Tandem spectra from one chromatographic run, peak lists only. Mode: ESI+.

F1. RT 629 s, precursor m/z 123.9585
intense, over 33%: 84.0419, 105.9525, 121.9663

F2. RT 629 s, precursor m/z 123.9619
intense, over 33%: 123.9633
moderate, 8 to 33%: 83.0574
faint, up to 8%: 82.9352, 100.9451, 107.0589, 121.9668

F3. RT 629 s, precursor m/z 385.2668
intense, over 33%: 341.1971, 383.2734
moderate, 8 to 33%: 280.1568, 342.0766, 382.9774, 383.4323

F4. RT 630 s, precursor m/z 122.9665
intense, over 33%: 83.0596, 90.9341, 120.0810, 120.9306, 122.9668

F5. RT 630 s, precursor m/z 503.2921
intense, over 33%: 149.1328, 161.0594, 222.2205, 270.2352, 288.0697, 291.0750, 356.1858, 386.9966, 415.2356, 457.2830, 458.2769, 461.0105, 501.2716, 501.3361

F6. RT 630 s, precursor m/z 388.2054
intense, over 33%: 341.1972, 388.1996
moderate, 8 to 33%: 257.1484, 283.1500, 321.9460, 342.1968, 385.2960, 386.2222, 386.2627

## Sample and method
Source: Homo sapiens
MS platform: maXis
Study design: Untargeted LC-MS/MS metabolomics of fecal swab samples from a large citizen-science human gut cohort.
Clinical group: unhealthy (not otherwise specified)
Material: feces
Extract: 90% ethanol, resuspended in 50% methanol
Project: AmericanGut3K dataset
Keywords: Fecal
MassIVE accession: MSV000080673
